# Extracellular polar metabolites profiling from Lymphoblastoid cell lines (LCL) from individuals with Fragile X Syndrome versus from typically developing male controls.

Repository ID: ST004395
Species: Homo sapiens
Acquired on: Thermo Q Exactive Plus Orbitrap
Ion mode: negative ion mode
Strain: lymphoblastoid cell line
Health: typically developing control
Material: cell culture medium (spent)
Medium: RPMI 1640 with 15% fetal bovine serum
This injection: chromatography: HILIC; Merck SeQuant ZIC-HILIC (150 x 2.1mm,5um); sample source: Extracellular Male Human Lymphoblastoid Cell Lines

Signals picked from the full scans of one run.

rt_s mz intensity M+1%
355 148.043 4.1e6 11
355 144.029 8.4e5 -
355 126.019 6.2e5 -
355 134.893 5.8e5 -
356 89.023 2.1e7 -
356 203.082 4.5e6 13
359 124.990 2.1e6 -
359 146.045 4.9e5 -
362 189.040 6.2e6 7
362 80.964 5.9e5 -
363 93.033 7.0e5 -
368 89.023 1.5e7 -
368 121.049 1.5e6 4
369 83.024 1.5e6 4
369 220.975 9.5e5 -
371 107.035 4.9e6 5
371 145.051 2.1e6 8
371 109.039 2.1e6 6
371 91.029 1.5e6 4
371 120.056 8.5e5 6
371 92.024 7.9e5 -
371 122.035 7.7e5 -
371 105.045 7.0e5 7
371 82.028 6.9e5 -
371 117.927 6.1e5 -
371 150.066 5.1e5 8
381 106.040 8.1e6 -
381 131.035 1.4e6 7
381 171.067 9.7e5 11
381 130.040 8.4e5 9
381 121.051 7.8e5 -
381 93.033 6.6e5 -
382 243.062 1.2e6 10
387 117.927 6.1e5 -
387 150.017 5.4e5 12
388 151.025 8.9e6 6
388 250.951 1.1e6 -
388 121.051 5.8e5 -
389 94.979 3.2e6 -
391 89.023 1.2e7 -
392 121.051 5.9e5 -
394 117.074 8.5e5 -
395 93.033 6.8e5 -
397 116.070 1.5e7 -
398 194.905 2.6e6 -
408 121.051 5.6e5 -
408 120.056 5.4e5 -
412 114.055 1.5e7 6
412 179.055 1.2e6 -
412 146.965 7.7e5 -
412 105.018 7.2e5 -
412 202.048 5.4e5 -
415 180.066 1.1e7 10
415 151.060 2.0e6 6
415 121.051 5.5e5 -
416 250.986 4.9e5 -
417 383.123 9.3e5 -
417 265.044 5.1e5 10
418 94.979 4.1e6 -
418 76.969 1.1e6 -
421 121.051 5.1e5 -
423 107.035 3.0e6 -
424 89.023 9.0e6 -
425 116.927 6.0e6 -
427 93.033 6.4e5 -
427 71.012 5.0e5 -
428 135.029 1.5e7 4
428 80.915 2.3e6 -
428 278.981 9.8e5 11
428 242.052 6.6e5 -
428 101.023 5.5e5 -
430 323.079 1.6e6 10
431 78.917 3.7e6 -
433 89.023 8.8e6 -
433 258.982 3.5e6 8
433 114.055 1.1e6 -
433 128.034 1.0e6 -
433 93.033 6.7e5 -
434 180.841 1.3e6 -
434 178.843 1.2e6 -
434 71.012 9.5e5 -
434 116.070 9.5e5 -
434 131.035 5.9e5 -
435 89.023 1.0e7 -
435 161.045 6.8e6 7
435 94.979 4.6e6 -
435 132.899 2.1e6 -
435 76.969 1.1e6 -
435 87.007 8.6e5 -
437 80.915 4.7e6 -
437 113.023 3.1e6 6
437 130.086 1.9e6 -
437 85.028 6.1e5 -
438 101.023 1.3e6 6
438 128.034 1.3e6 -
438 71.012 1.1e6 -
438 143.034 9.2e5 -
438 125.023 6.9e5 -
438 335.050 5.6e5 10
440 106.040 5.9e6 -
